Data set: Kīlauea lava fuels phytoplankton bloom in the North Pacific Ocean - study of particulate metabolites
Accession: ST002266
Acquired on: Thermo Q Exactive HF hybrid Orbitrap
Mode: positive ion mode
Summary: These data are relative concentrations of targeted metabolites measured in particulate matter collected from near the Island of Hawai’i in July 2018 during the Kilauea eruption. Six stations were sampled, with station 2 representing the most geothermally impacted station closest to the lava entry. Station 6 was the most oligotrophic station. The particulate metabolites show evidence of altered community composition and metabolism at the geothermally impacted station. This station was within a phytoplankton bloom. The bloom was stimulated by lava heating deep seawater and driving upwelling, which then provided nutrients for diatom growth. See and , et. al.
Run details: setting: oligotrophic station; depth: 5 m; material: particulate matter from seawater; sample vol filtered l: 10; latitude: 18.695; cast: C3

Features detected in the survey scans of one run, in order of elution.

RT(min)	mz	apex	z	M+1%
3.76	180.5744	4.1e4	-	-
3.77	120.0238	6.8e5	-	-
3.77	99.0140	5.5e4	-	-
3.78	111.9847	1.2e5	-	-
3.78	222.6309	4.1e4	-	-
3.79	214.1152	3.3e4	-	-
3.80	423.1632	3.3e4	-	-
3.80	171.1011	3.3e4	-	-
3.81	120.0237	6.3e5	-	-
3.81	111.0205	5.2e5	-	-
3.81	214.0640	3.4e4	-	-
3.82	188.5634	1.5e5	-	-
3.82	460.2388	1.1e5	1	25
3.83	124.0413	2.9e5	-	-
3.83	94.5460	1.7e5	-	-
3.83	111.5220	4.2e4	-	-
3.84	245.0954	3.4e4	-	-
3.86	119.0857	4.1e4	-	-
3.87	180.5746	3.4e4	-	-
3.88	120.0238	6.1e5	-	-
3.88	151.0914	6.6e4	-	-
3.88	454.2179	4.2e4	-	-
3.89	159.0651	1.4e5	-	-
3.89	241.0681	1.1e5	-	-
3.89	183.0781	6.0e4	-	-
3.89	264.1441	4.7e4	-	-
3.89	111.5219	4.7e4	-	-
3.89	217.1909	4.0e4	-	-
3.89	173.9589	3.3e4	-	-
3.89	236.1128	2.6e5	1	9
3.89	231.1227	4.4e4	-	-
3.89	329.1495	3.4e4	-	-
3.90	156.9906	2.2e5	-	-
3.90	157.1699	3.9e4	-	-
3.90	180.5740	3.3e4	-	-
3.92	111.0205	5.4e5	-	-
3.92	124.0413	3.1e5	-	-
3.92	148.0725	3.5e4	-	-
3.92	124.1122	2.2e5	1	11
3.92	109.1015	1.2e5	-	-
3.92	137.0961	4.1e4	-	-
3.93	188.1281	7.7e5	1	9
3.93	142.1227	3.9e5	1	10
3.93	210.1100	2.4e5	-	-
3.93	172.1331	1.9e5	-	-
3.93	94.5460	1.8e5	-	-
3.93	125.0962	1.3e5	-	-
3.93	153.0910	1.2e5	-	-
3.93	107.0859	8.7e4	-	-
3.93	135.0805	6.5e4	-	-
3.93	267.1016	3.8e4	-	-
3.93	171.1014	3.7e4	-	-
3.93	152.1070	3.6e4	-	-
3.93	154.5677	3.6e4	-	-
3.93	233.1859	3.5e5	1	14
3.93	146.0600	7.2e4	-	-
3.94	152.0164	4.3e4	-	-
3.94	111.5219	4.7e4	-	-
3.95	292.0265	3.9e4	-	-
3.95	111.5378	3.5e4	-	-
3.95	174.9945	1.4e5	-	-
3.96	222.6296	4.7e4	-	-
3.97	227.1479	8.7e4	-	-
3.97	99.0141	4.8e4	-	-
3.99	180.5744	3.9e4	-	-
3.99	120.0238	5.7e5	-	-
3.99	130.1591	4.5e4	-	-
4.00	340.0718	3.5e4	-	-
4.02	124.0414	2.6e5	-	-
4.02	188.5633	1.8e5	-	-
4.02	216.0961	1.2e5	-	-
4.02	213.2837	3.7e4	-	-
4.02	214.8998	3.6e4	-	-
4.02	158.0028	6.5e5	-	-
4.03	104.0306	2.6e5	-	-
4.03	180.5744	4.4e4	-	-
4.03	418.2465	4.0e4	-	-
4.03	207.1591	3.4e4	-	-
4.04	111.0205	5.6e5	-	-
4.04	274.0895	3.4e4	-	-
4.05	102.0415	3.3e4	-	-
4.05	102.0267	3.3e4	-	-
4.05	124.0417	2.4e5	-	-
4.05	212.1182	6.4e4	-	-
4.06	111.5377	4.1e4	-	-
4.06	171.1013	3.5e4	-	-
4.07	279.1702	8.9e4	-	-
4.07	222.6295	5.1e4	-	-
4.07	120.0237	5.5e5	-	-
4.07	216.0941	9.1e4	-	-
4.07	123.0456	6.1e4	-	-
4.07	329.1494	3.3e4	-	-
4.08	172.9963	4.9e4	-	-
4.08	156.1382	3.7e4	-	-
4.09	191.9779	4.1e4	-	-
4.09	128.1071	3.4e4	-	-
4.09	174.1488	7.2e4	-	-
4.09	111.5376	3.6e4	-	-
4.10	102.0420	3.3e4	-	-
4.10	304.1653	3.4e4	-	-
4.12	109.5243	3.3e4	-	-
4.12	124.0412	2.9e5	-	-
4.12	99.0140	4.5e4	-	-
4.13	183.9885	6.1e4	-	-
4.13	193.0626	3.4e4	-	-
4.13	94.5459	1.8e5	-	-
4.13	349.2232	4.1e4	-	-
4.14	459.2798	2.4e5	1	21
4.14	481.2619	1.7e5	1	20
4.14	504.3377	1.2e5	1	27
4.14	111.5221	5.2e4	-	-
4.14	159.0062	3.5e4	-	-
4.14	120.0237	5.2e5	-	-
4.14	182.0668	4.5e4	-	-
4.15	188.5633	1.7e5	-	-
4.15	200.9912	7.7e4	-	-
4.15	173.9593	3.7e4	-	-
4.15	257.1357	3.5e4	-	-
4.16	279.1702	1.1e5	-	-
4.17	227.9827	2.0e5	-	-
4.17	180.5745	3.8e4	-	-
4.19	111.5379	4.5e4	-	-
4.20	160.0304	1.1e5	-	-
4.21	214.1148	3.3e4	-	-
4.22	94.5467	1.5e5	-	-
4.22	490.2859	1.2e5	1	26
4.22	99.0141	4.5e4	-	-
4.23	222.6296	5.4e4	-	-
4.24	120.0237	5.0e5	-	-
4.24	349.2234	4.5e5	1	21
4.24	119.0857	3.4e4	-	-
4.24	190.0581	3.4e4	-	-
4.25	111.5380	3.7e4	-	-
4.25	405.1349	2.7e5	1	14
4.25	252.0801	2.2e5	2	21
4.25	382.1495	1.8e5	-	-
4.25	467.1056	6.8e4	-	-
4.25	382.1560	4.1e4	-	-
4.26	149.0233	2.8e5	-	-
4.26	231.5669	8.8e4	-	-
4.27	188.5633	1.8e5	-	-
4.27	153.0546	7.5e4	-	-
4.27	192.0956	3.4e4	-	-
4.28	124.0413	2.4e5	-	-
4.29	94.5460	1.7e5	-	-
4.29	111.5221	6.0e4	-	-
4.30	99.0141	4.1e4	-	-
4.30	504.2652	9.1e4	-	-
4.31	111.5379	3.9e4	-	-
4.32	120.0238	4.8e5	-	-
4.33	156.9906	2.5e5	-	-
4.34	188.5634	1.5e5	-	-
4.34	339.1914	7.9e4	-	-
4.34	111.5379	4.3e4	-	-
4.34	102.0424	3.5e4	-	-
4.35	141.9834	7.0e4	-	-
4.36	124.0413	2.5e5	-	-
4.36	111.5220	4.3e4	-	-
4.37	99.0137	3.2e4	-	-
4.38	111.5374	3.4e4	-	-
4.38	171.1012	3.3e4	-	-
4.39	188.5633	1.5e5	-	-
4.40	149.0233	2.6e5	-	-
4.42	99.0140	3.9e4	-	-
4.43	149.0233	2.6e5	-	-
4.43	123.9645	1.4e5	-	-
4.43	111.5379	4.4e4	-	-
4.43	496.2220	3.8e4	-	-
4.43	121.9663	3.3e5	-	-
4.44	120.0238	4.3e5	-	-
4.44	303.1639	6.2e4	-	-
4.44	567.3740	2.6e5	1	25
4.45	188.5632	1.5e5	-	-
4.45	123.0457	7.9e4	-	-
4.45	462.2729	5.8e4	-	-
4.46	222.6294	5.0e4	-	-
4.46	99.0140	4.2e4	-	-
4.47	111.5221	4.9e4	-	-
4.48	90.5074	3.3e4	-	-
4.48	169.9773	5.9e5	-	-
4.48	216.0959	7.7e4	-	-
4.48	280.1753	4.3e4	-	-
4.48	285.1306	3.7e4	-	-
4.48	263.1489	3.3e4	-	-
4.48	127.9668	3.2e4	-	-
4.49	111.0205	5.2e5	-	-
4.49	137.9875	4.3e5	1	6
4.49	195.0876	4.2e4	-	-
4.49	124.0413	2.4e5	-	-
4.49	111.5377	3.9e4	-	-
4.49	283.1652	3.6e4	-	-
4.50	503.3062	1.5e5	1	24
4.50	525.2883	1.1e5	1	25
4.50	548.3643	6.6e4	-	-
4.50	111.0205	5.6e5	-	-
4.50	120.0238	4.1e5	-	-
4.50	188.5633	1.7e5	-	-
4.50	177.1273	3.6e4	-	-
4.52	180.5744	3.2e4	-	-
4.52	183.9885	5.4e4	-	-
4.53	94.5460	1.7e5	-	-
4.53	103.0331	9.4e4	-	-
4.54	170.4692	8.9e4	-	-
4.55	249.1535	7.3e4	-	-
4.55	454.2175	3.7e4	-	-
4.55	135.9922	3.3e4	-	-
4.56	456.1625	4.9e4	-	-
4.57	176.9915	5.1e4	-	-
4.57	120.0238	4.2e5	-	-
4.57	534.3123	9.5e4	1	25
4.59	260.0012	1.7e5	-	-
4.59	111.5221	5.4e4	-	-
4.60	147.0308	2.8e5	-	-
4.60	149.0233	2.6e5	-	-
4.60	381.1375	7.3e4	-	-
4.60	340.2594	3.6e4	-	-
4.61	222.6286	5.0e4	-	-
4.61	94.5462	1.8e5	-	-
4.61	99.0140	4.0e4	-	-
4.63	156.9906	2.2e5	-	-
4.63	188.5633	1.5e5	-	-
4.64	95.0496	7.4e5	-	-
4.64	124.0414	2.4e5	-	-
4.65	100.0332	3.3e4	-	-
4.65	99.0140	3.6e4	-	-
4.66	548.2915	7.8e4	-	-
4.66	149.0233	2.7e5	-	-
4.66	111.5218	4.5e4	-	-
4.70	130.1591	4.1e4	-	-
4.70	111.5221	6.0e4	-	-
4.70	222.6297	5.3e4	-	-
4.71	149.0233	2.5e5	-	-
4.71	120.0238	3.4e5	-	-
4.74	111.0205	5.5e5	-	-
4.74	156.9906	2.2e5	-	-
4.74	99.0140	3.4e4	-	-
4.74	188.5633	1.7e5	-	-
4.75	197.1172	5.2e4	-	-
4.76	95.0496	7.6e5	-	-
4.76	111.5219	4.8e4	-	-
4.77	547.3327	7.4e4	1	27
4.77	506.2992	5.1e4	-	-
4.78	564.3591	6.5e5	1	30
4.78	156.9906	2.2e5	-	-
4.78	569.3146	5.6e4	-	-
4.78	426.7086	3.3e4	-	-
4.79	95.0496	7.3e5	-	-
4.79	183.9885	5.5e4	-	-
4.79	111.5377	5.1e4	-	-
4.79	180.5437	4.1e4	-	-
4.80	124.0414	2.0e5	-	-
4.80	229.1637	1.3e5	1	15
4.80	166.0800	7.4e4	-	-
4.80	247.1742	3.9e4	-	-
4.81	149.0233	2.5e5	-	-
4.81	303.1777	4.1e5	1	13
4.81	281.1958	1.5e5	-	-
4.82	112.0374	3.4e4	-	-
4.82	95.0496	6.9e5	-	-
4.84	120.0238	3.3e5	-	-
4.84	190.0581	3.3e4	-	-
4.85	94.5460	1.7e5	-	-
4.85	578.3383	8.8e4	-	-
4.85	169.0087	5.6e4	-	-
4.85	119.0855	3.5e4	-	-
4.86	95.0496	6.9e5	-	-
4.87	295.1781	4.4e4	-	-
4.88	222.6304	5.5e4	-	-
4.89	158.0028	6.2e5	-	-
4.89	597.4211	1.0e5	1	35
4.89	111.0206	5.0e5	-	-
4.89	111.5378	5.3e4	-	-
4.90	156.9906	2.5e5	-	-
4.90	99.0139	3.3e4	-	-
4.90	103.9559	2.7e5	-	-
4.91	188.5634	1.7e5	-	-
4.91	147.9836	2.9e5	-	-
4.91	149.0233	2.6e5	-	-
4.91	134.0902	2.2e5	-	-
4.92	183.1111	7.4e4	-	-
4.92	212.1644	6.8e4	-	-
4.92	111.5378	4.5e4	-	-
4.94	172.0710	1.2e5	-	-
4.94	307.0874	6.2e4	-	-
4.94	592.3172	4.5e4	-	-
4.95	98.9846	7.4e4	-	-
4.95	111.5222	6.3e4	-	-
4.95	222.6290	6.0e4	-	-
4.95	226.1598	5.5e4	-	-
4.95	390.0333	4.9e4	-	-
4.95	139.5467	4.2e4	-	-
4.95	328.0628	4.1e4	-	-
4.95	175.1168	3.5e4	-	-
4.95	160.0599	1.8e5	2	17
4.95	163.5791	1.4e5	-	-
4.95	122.0889	1.4e5	-	-
4.95	152.0711	7.3e4	-	-
4.95	198.1285	5.8e4	-	-
4.95	237.0825	5.6e4	-	-
4.95	285.1244	5.1e4	-	-
4.95	380.0248	5.1e4	-	-
4.95	266.0610	4.8e4	-	-
4.95	358.0427	4.7e4	-	-
4.95	333.1186	4.7e4	-	-
4.95	159.0408	4.5e4	-	-
4.95	399.1435	3.8e4	-	-
4.95	310.1025	3.6e4	-	-
4.95	164.5779	3.3e4	-	-
4.96	306.0809	4.5e5	1	12
4.96	265.0544	3.1e5	1	12
4.96	151.0914	2.4e5	-	-
4.96	301.1020	2.1e5	1	16
4.96	296.0521	2.0e5	1	12
4.96	151.5563	1.2e5	2	34
4.96	342.1286	1.0e5	-	-
4.96	317.0744	8.7e4	-	-
4.96	440.1703	8.6e4	1	45
4.96	277.0557	8.0e4	-	-
4.96	143.0659	6.0e4	-	-
4.96	292.0921	5.9e4	-	-
4.96	137.1122	5.1e4	-	-
4.96	290.1033	4.9e4	-	-
4.96	280.0745	4.8e4	-	-
4.96	203.0839	4.3e4	-	-
4.96	220.5887	4.1e4	-	-
4.96	130.5414	4.0e4	-	-
4.96	305.1067	3.9e4	-	-
4.96	283.0649	3.7e4	-	-
4.96	380.0045	3.3e4	-	-
4.96	132.0778	9.0e4	-	-
4.96	99.0140	4.2e4	-	-
4.96	123.0967	3.8e4	-	-
4.96	300.0957	3.6e4	-	-
4.97	318.0341	4.8e4	-	-
4.97	156.9906	2.3e5	-	-
4.97	150.5515	9.2e4	-	-
4.97	179.0895	4.7e4	-	-
4.97	305.0746	3.9e4	-	-
4.98	171.0647	9.3e4	-	-
4.98	188.5634	1.7e5	-	-
4.99	111.0205	5.9e5	-	-
4.99	194.0594	3.3e4	-	-
5.00	95.0496	6.4e5	-	-
5.00	608.3854	2.7e5	1	27
5.01	313.1545	6.5e4	-	-
5.01	99.0140	3.6e4	-	-
5.02	188.5633	1.6e5	-	-
5.02	94.5461	1.6e5	-	-
5.02	123.0458	1.1e5	-	-
5.02	550.3253	3.8e4	-	-
5.02	190.9826	3.3e4	-	-
5.03	95.0496	6.3e5	-	-
5.04	99.0139	3.4e4	-	-
5.05	111.5219	5.7e4	-	-
5.05	368.1605	3.3e4	-	-
5.06	309.2270	4.1e4	-	-
5.06	94.5460	1.8e5	-	-
5.06	188.5633	1.7e5	-	-
5.06	183.9448	3.5e4	-	-
5.07	267.9175	4.5e4	-	-
5.07	117.0281	3.4e4	-	-
5.07	120.0238	2.9e5	-	-
5.07	154.1226	4.0e4	-	-
5.08	172.9962	3.9e4	-	-
5.08	622.3643	5.2e4	-	-
5.09	156.9906	2.3e5	-	-
5.10	188.5634	3.2e5	-	-
5.10	120.0238	2.8e5	-	-
5.10	278.0270	2.7e5	1	13
5.10	124.0412	2.1e5	-	-
5.10	274.0896	5.4e4	-	-
5.11	279.1591	8.7e4	-	-
5.11	293.9993	6.4e4	-	-
5.11	141.9834	5.7e4	-	-
5.11	111.5220	5.7e4	-	-
5.11	317.0910	4.9e4	-	-
5.11	181.0477	4.0e4	-	-
5.11	198.1853	3.4e4	-	-
5.11	135.0805	3.3e4	-	-
5.11	167.5484	9.8e4	-	-
5.11	111.5380	5.2e4	-	-
5.12	156.9906	2.4e5	-	-
5.12	94.5460	1.5e5	-	-
5.12	227.1277	6.0e4	-	-
5.12	222.6309	4.1e4	-	-
5.13	245.1383	1.3e5	-	-
5.13	190.5406	3.6e4	-	-
5.13	285.1307	3.2e4	-	-
5.14	149.0233	3.1e5	1	11
5.15	171.1015	7.5e4	-	-
5.15	268.0855	1.0e5	-	-
5.15	155.0596	1.0e5	-	-
5.15	309.1120	9.1e4	-	-
5.15	175.5729	7.9e4	-	-
5.15	195.0813	7.6e4	-	-
5.15	189.1121	7.5e4	-	-
5.15	180.5744	4.8e4	-	-
5.15	211.0941	4.0e4	-	-
5.15	190.9826	3.8e4	-	-
5.16	167.5484	8.9e4	-	-
